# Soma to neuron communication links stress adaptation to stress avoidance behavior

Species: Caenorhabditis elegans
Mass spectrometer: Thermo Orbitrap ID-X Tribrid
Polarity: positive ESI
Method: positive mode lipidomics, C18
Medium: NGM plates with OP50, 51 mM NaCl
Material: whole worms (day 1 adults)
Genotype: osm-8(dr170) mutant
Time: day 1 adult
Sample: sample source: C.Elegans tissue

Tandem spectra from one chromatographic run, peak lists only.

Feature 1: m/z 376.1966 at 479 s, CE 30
LARGE: 88.1120 / 97.0645 / 261.2979 / 57.8296 / 136.5465 / 226.4736 / 204.3874 / 244.6576

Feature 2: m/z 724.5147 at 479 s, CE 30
LARGE: 119.0853 | MEDIUM: 133.0647 / 129.0549 | SMALL: 111.0442 / 135.0803 / 120.0889 / 661.4432 / 265.2519 / 679.4587

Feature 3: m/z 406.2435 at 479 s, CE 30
LARGE: 88.1119 / 213.3855 / 93.4209 / 115.7793

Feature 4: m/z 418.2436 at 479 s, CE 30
LARGE: 88.1123 / 52.5268 / 97.0653 / 338.4510 / 142.6042 / 56.2721

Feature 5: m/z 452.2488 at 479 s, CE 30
LARGE: 81.7688 / 214.9500

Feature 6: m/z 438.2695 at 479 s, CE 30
LARGE: 133.0862 / 390.9863 / 88.1518 / 53.6513 / 416.2952

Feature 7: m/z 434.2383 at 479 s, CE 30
LARGE: 88.1119 / 59.0603 / 226.9485 / 392.1772 / 129.8887 / 374.1964 / 126.1588

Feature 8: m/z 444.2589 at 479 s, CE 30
LARGE: 88.1119 / 173.5678 / 323.4094 / 117.8098

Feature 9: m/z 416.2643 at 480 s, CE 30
LARGE: 88.1120 / 112.9275 / 150.1508 / 276.9451 / 207.1414

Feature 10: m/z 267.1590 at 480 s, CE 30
LARGE: 123.0802

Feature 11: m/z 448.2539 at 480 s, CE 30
LARGE: 88.1119 / 161.7079 / 170.0008 / 93.5078

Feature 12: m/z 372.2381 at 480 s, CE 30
LARGE: 88.1123 / 155.6971 / 162.0493 / 51.1501 / 71.5294 / 60.6245

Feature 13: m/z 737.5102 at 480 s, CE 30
LARGE: 216.2860 / 737.5122 / 283.3089 / 140.5177 / 179.6773

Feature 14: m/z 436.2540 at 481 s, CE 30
LARGE: 149.0236 / 167.0347 / 101.0592 / 338.6653 / 80.9460 / 204.0600 / 249.0194 / 167.0788

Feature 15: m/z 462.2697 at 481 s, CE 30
LARGE: 88.1119 / 102.1277 / 110.9155 / 79.9785

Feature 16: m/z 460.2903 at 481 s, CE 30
LARGE: 159.0652 / 383.3153 / 119.0849 / 213.0442 / 199.1395

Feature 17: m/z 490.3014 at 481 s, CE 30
LARGE: 88.1122 / 95.3463 / 73.1368 / 388.7444

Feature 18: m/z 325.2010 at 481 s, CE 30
LARGE: 75.8389 / 60.0603 / 76.6329 / 57.8729 / 189.8206 / 79.3604

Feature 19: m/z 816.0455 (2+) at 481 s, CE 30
LARGE: 184.0732 | SMALL: 643.4708 / 767.4651 / 185.0766

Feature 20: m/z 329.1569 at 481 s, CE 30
LARGE: 237.5578 / 84.2860 / 61.0814 / 71.5430 / 136.5274

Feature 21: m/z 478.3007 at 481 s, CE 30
LARGE: 88.1119 / 85.2482 / 87.6181 | MEDIUM: 137.1695

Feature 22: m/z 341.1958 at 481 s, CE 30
LARGE: 142.8463 / 53.6774 / 80.9961 / 260.4777 / 53.6377 / 80.3783 / 174.5833

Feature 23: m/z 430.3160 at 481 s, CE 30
LARGE: 88.1123 / 119.9321 / 123.0807 / 380.6856

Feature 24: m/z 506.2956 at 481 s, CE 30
LARGE: 241.5547 / 73.8814 / 221.8392 / 78.5671 / 73.0752 / 61.6212 / 123.3590 / 97.4443

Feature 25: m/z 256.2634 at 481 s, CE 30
LARGE: 256.2633 | MEDIUM: 217.1185 / 93.9569 / 221.1158 / 170.0017 / 224.8861

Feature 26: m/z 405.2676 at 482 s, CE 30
LARGE: 59.0605 / 50.0273 / 109.9068 / 73.0342 / 191.8340

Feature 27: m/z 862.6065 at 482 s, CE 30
LARGE: 184.0734 | MEDIUM: 804.5540

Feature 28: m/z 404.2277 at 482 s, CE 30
LARGE: 88.1118 / 78.9131 / 97.0655 / 160.9099 / 386.8013 / 257.7187

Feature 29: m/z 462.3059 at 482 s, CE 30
LARGE: 101.7442 / 65.6213 / 136.3311 / 449.2516 / 59.8548 / 173.2952

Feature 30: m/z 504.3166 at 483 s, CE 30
LARGE: 88.1123 / 102.1274 / 57.9554 / 95.8646 / 260.1299 / 399.1214

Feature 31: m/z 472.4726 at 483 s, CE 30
LARGE: 74.3086 / 102.8059 / 85.8063 / 203.1903 / 64.6046

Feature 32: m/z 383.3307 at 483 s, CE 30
LARGE: 383.3287 / 190.1541 / 71.2895 / 60.5367 / 54.9046

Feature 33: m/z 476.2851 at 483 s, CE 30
LARGE: 61.9282 / 102.1277 / 332.2466 / 282.3378 / 341.9005 / 330.0744

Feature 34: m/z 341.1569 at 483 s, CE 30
LARGE: 155.0441 / 114.0220 / 55.9232 / 126.9502

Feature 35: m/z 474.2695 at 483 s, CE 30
LARGE: 88.1121 / 448.3100 / 295.3381 / 455.1715

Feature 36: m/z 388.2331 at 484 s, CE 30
LARGE: 88.1121 / 66.2328 / 58.4788 / 72.1123 / 77.8595 / 96.3022

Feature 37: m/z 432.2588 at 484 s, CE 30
LARGE: 88.1121 / 357.2964 / 171.9209 / 102.0101

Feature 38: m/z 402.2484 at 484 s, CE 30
LARGE: 88.1120 / 133.0199 / 122.1283 / 102.1274 / 292.1970 / 378.9854 / 294.8809

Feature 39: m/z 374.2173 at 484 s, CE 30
LARGE: 59.4274 / 88.1120 / 292.3344 / 119.6978 / 336.6043 / 338.0023 / 83.5155 / 97.1608 / 85.6045

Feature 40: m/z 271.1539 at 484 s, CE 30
LARGE: 65.4141 / 71.4500 / 237.8943 / 57.8252 / 249.2423 / 56.1165 / 159.1463

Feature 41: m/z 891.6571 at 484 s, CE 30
LARGE: 184.0735 / 682.6862 / 93.1154 / 259.9769 / 182.1918

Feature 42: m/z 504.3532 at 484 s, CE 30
LARGE: 88.1121 / 104.0312 / 478.7458 / 61.9297 / 115.0920

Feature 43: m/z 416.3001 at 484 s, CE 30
LARGE: 102.1282 / 77.5685 / 59.0168 / 72.7255 / 220.1280 / 114.7829 / 104.8335 / 68.3122

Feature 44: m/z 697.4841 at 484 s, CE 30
LARGE: 557.4561 / 184.0737 / 148.1167 / 188.8764

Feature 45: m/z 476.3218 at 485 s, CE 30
LARGE: 88.1120 / 59.0603 / 80.0677 / 98.9702

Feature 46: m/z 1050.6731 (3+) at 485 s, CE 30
LARGE: 1050.6753 / 216.1224 / 285.1825 | MEDIUM: 385.2738 / 851.5337 / 1426.4183 / 367.2616 / 1426.9041 / 950.2861 / 1334.8301 / 485.2790 / 978.9656 / 217.1257 / 460.8027 / 1483.9392 / 675.4314 / 517.3571 / 2002.2506

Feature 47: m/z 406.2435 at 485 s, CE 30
LARGE: 380.7752 / 90.6657 / 118.4590 / 275.2355 / 168.9585 / 91.3764

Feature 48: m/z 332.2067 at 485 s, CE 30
LARGE: 169.0855 / 283.2675 / 109.0652

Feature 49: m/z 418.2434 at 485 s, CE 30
LARGE: 97.0642 / 88.1121 / 360.0269 / 90.4515 / 144.4575

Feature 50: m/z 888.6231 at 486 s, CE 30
LARGE: 184.0734 / 305.9827 / 572.7971 | MEDIUM: 240.9625 / 149.1505 / 141.1712 / 134.8822 / 185.8776

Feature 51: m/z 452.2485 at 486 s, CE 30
LARGE: 85.7866 / 230.5999 / 229.3398 / 133.0858 / 113.7782 / 408.3267

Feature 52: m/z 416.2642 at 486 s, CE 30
LARGE: 88.1121 / 74.0877 / 120.8867 / 79.9610

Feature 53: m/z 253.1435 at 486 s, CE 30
LARGE: 165.0534 / 128.4263 / 233.1025 / 82.2482 / 62.6296 / 82.2555 / 66.2923 / 63.9132

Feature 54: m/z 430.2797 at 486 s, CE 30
LARGE: 88.1120 / 77.5197 / 51.5832 / 133.1745 / 77.5250 / 58.0640 / 117.6748

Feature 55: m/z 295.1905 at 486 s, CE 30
LARGE: 109.8593 / 120.0342 / 137.1365

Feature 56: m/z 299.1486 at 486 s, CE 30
LARGE: 91.7111 / 145.1064 / 232.1212 / 101.1675 / 91.9603

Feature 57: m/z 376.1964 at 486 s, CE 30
LARGE: 88.1119 / 74.0962 / 174.5849 / 69.1599

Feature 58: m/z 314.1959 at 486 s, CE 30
LARGE: 202.2781 / 138.8538 / 59.8855 / 133.3439 / 138.8668 / 118.7473

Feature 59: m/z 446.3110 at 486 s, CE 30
LARGE: 88.1119 / 221.2836 / 98.8229 / 65.1186 / 226.7193 / 305.7181

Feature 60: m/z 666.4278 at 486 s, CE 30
LARGE: 350.3410 / 101.9388

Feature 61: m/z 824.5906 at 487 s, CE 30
LARGE: 184.0733 | MEDIUM: 641.5121 / 202.1072 / 340.3214 / 766.5354 | SMALL: 341.3249 / 765.5037

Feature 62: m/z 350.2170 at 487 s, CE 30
LARGE: 108.5070 / 123.1533 / 196.3453 / 115.0283 / 158.1889 / 78.5628 / 165.6254

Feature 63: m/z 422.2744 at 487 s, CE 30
LARGE: 59.3323 / 59.0606 / 134.8573 / 96.4165 / 184.5948 / 64.9380 / 189.6645

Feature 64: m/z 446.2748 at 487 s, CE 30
LARGE: 88.1121 / 97.0645 / 106.5450 / 64.4923 / 63.6955 / 228.3670

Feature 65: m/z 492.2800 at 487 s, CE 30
LARGE: 102.1278 / 59.0603 / 88.1118 / 230.1201 / 74.9928 / 217.8997 / 91.8900

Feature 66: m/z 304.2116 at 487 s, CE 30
LARGE: 177.5103 / 61.2718 / 126.2611 / 95.2234 / 231.2897 / 241.5559 / 91.6687

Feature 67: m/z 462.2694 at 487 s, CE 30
LARGE: 88.1120 / 102.1275 / 59.0603 / 169.0847

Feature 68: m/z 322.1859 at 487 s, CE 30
LARGE: 67.9592 / 130.0299 / 97.9860 / 67.0479

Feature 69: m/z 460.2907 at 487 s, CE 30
LARGE: 159.0659 / 383.3152 / 102.1278 / 88.1119 / 119.0859 / 451.8353 / 109.1126 / 55.0441

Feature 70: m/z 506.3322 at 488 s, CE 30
LARGE: 88.1119 / 97.0651 / 353.3106 / 307.7914 / 188.7774

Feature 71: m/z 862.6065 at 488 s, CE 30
LARGE: 184.0732 | MEDIUM: 725.6882 / 316.7699 / 316.8233 / 368.9789 / 218.1975 / 373.6570 / 174.2017

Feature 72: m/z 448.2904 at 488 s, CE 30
LARGE: 88.1120 | MEDIUM: 113.0603 / 168.8133 / 180.8354

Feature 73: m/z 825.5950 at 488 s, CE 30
LARGE: 184.0732 / 643.4698 / 146.9813 | MEDIUM: 767.4680 / 185.0769 / 642.5157 / 621.4840 / 349.8307 / 497.0262 | SMALL: 559.6680

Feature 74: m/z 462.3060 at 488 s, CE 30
LARGE: 88.1120 / 102.1280 / 290.8367 / 329.3101 / 72.9950 / 243.1544 / 165.9533 / 161.0185
